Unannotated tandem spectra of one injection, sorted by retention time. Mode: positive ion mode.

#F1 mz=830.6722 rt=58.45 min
Peak m/z  Height
645.6240  100
689.6459  64
183.9657  23
772.8143  17
468.3495  16
812.7594  11
813.6589  5
771.6793  5
185.0425  4
646.6138  3

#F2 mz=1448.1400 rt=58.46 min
Peak m/z  Height
746.6321  100
604.6951  85
745.6501  70
603.6130  48
605.6067  42
744.6183  40
703.6365  19
702.7103  16
968.9089  9
339.3389  8

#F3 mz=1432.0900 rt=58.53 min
Peak m/z  Height
729.6730  100
728.6169  65
703.6339  61
730.6511  56
952.9269  43
704.6143  42
390.3081  42
702.5976  34
951.9283  26
391.2904  26

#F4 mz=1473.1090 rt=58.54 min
Peak m/z  Height
630.6036  100
771.6238  83
629.6069  57
631.6071  56
772.6760  52
770.5859  44
703.6875  20
994.9868  13
704.6284  13
702.7031  10

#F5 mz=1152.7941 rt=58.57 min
Peak m/z  Height
666.7435  100
1135.0588  60
498.4181  39
828.9100  24
991.1093  21
648.5437  20
792.8951  11
938.7212  10
991.7650  9
618.6399  9

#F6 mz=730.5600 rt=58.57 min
Peak m/z  Height
340.2920  100
339.2886  66
341.2947  58
391.2790  17
184.0727  11
390.2756  10
392.2820  10
293.3024  3

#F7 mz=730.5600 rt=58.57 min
Peak m/z  Height
391.3462  100
390.3489  65
392.3086  49
712.6606  25
340.3436  21
711.6837  15
339.3440  14
341.3302  11

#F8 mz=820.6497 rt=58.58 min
Peak m/z  Height
679.6691  100
184.0473  15
635.7401  14
802.7863  7
762.7649  6
761.7268  6

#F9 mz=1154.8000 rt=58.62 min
Peak m/z  Height
992.8513  100
1136.9004  46
666.9078  20
872.5229  19
830.5856  16
1095.8749  14
499.2348  12
760.5255  12
514.4398  10
544.2934  9

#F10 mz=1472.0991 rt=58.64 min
Peak m/z  Height
629.6689  100
770.6732  73
702.5637  17
603.7227  12
992.9030  12
744.6085  9
769.7368  6
728.5878  6
364.3358  5

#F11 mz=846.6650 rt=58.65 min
Peak m/z  Height
661.6727  100
788.7244  45
660.7327  21
828.7627  17
659.8265  13
786.5752  8
705.7839  7
184.1038  6
787.6174  5
761.7461  3

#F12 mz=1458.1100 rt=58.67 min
Peak m/z  Height
729.6687  100
728.6473  61
730.6702  47
390.3148  38
391.3026  27
978.9430  23
977.9879  12
339.2854  11
588.6788  11
589.5905  8

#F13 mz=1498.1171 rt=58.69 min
Peak m/z  Height
629.5479  100
339.2874  41
1297.3019  11
1268.6327  10
655.5535  10
1300.7297  9
1295.6119  9
589.3185  8
1079.8787  7
436.9607  7

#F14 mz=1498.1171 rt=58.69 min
Peak m/z  Height
629.6627  100
770.6819  62
728.5840  25
655.6601  15
796.6785  14
1019.0355  12
390.3177  10
769.9388  10
339.3589  4

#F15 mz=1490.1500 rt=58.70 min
Peak m/z  Height
762.7264  100
788.7837  78
746.7831  11
772.7584  10
1010.9531  9
787.5786  9
702.7222  8
760.5930  8
720.7328  6
619.9214  6

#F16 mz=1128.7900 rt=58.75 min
Peak m/z  Height
938.8856  100
642.8782  69
1110.4508  66
966.9584  66
1111.0690  63
967.9364  60
522.4981  59
466.2980  57
399.1870  55
802.7909  53

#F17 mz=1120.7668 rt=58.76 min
Peak m/z  Height
1103.1761  100
1094.3901  51
958.7764  50
1003.1731  37
796.8558  36
1104.2343  32
841.7775  32
850.8578  28
892.6526  25
846.6616  24

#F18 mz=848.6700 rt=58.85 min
Peak m/z  Height
788.6429  100
789.7223  99
790.6649  63
665.6091  46
830.6963  44
184.0490  38
663.7189  36
831.6353  25
763.9207  12
661.7587  11

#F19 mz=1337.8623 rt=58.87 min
Peak m/z  Height
971.1129  100
1280.1279  70
751.5309  69
770.9828  64
1203.1365  57
1227.0825  51
704.7786  50
861.5446  42
1276.6215  37
745.3457  34

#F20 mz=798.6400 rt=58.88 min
Peak m/z  Height
657.6654  100
184.1034  39
656.7348  12
655.7064  7
658.3939  4

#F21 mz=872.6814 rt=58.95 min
Peak m/z  Height
687.6766  100
812.5757  28
814.7064  25
854.7136  20
813.6982  13
686.9041  8
685.6958  7
184.0974  6
588.0568  4
689.5857  4

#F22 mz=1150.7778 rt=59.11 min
Peak m/z  Height
664.8108  100
989.0299  30
826.7109  20
987.7911  18
986.8477  18
1133.0364  17
628.5106  14
264.2914  10
921.9246  9
1090.0994  9

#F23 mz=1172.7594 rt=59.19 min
Peak m/z  Height
1010.8462  100
1011.8265  23

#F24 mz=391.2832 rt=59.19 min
Peak m/z  Height
293.3026  100
391.2788  59
292.2993  32

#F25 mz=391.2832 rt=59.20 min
Peak m/z  Height
292.2947  100
293.2762  81
279.1028  69
148.9543  61
113.0600  24
261.0504  14
166.9377  14
71.1000  10
373.4081  8
139.9267  4

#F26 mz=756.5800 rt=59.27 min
Peak m/z  Height
366.3077  100
367.3108  62
365.3046  56
391.2791  18
390.2759  12
184.0729  11
392.2822  11
293.3023  4
95.0853  4
292.2974  3

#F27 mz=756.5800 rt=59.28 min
Peak m/z  Height
391.2985  100
390.3227  68
392.2614  58
738.6609  32
366.3316  27
367.3250  19
365.3203  18
737.7560  3
697.5696  3

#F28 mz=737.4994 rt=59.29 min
Peak m/z  Height
292.2992  100
293.3024  34
184.0728  13
368.3511  12
185.0765  5
186.0770  3

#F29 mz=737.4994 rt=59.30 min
Peak m/z  Height
292.2838  100
293.2680  31
368.3918  28
184.0087  11
719.7805  6
702.6736  6
720.6892  5
718.8458  3
294.2968  3

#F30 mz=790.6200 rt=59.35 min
Peak m/z  Height
605.6603  100
184.0564  45
185.0712  13
186.0372  5

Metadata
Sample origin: Homo sapiens
MS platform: LTQ Orbitrap Velos
Treatment: mock infection
Material: primary human airway epithelial cells
Method: lipidomics, positive mode, LTQ Orbitrap Velos, HSS T3 column
Extract: MPLEx chloroform/methanol, organic phase
Time: 36 h
Dataset: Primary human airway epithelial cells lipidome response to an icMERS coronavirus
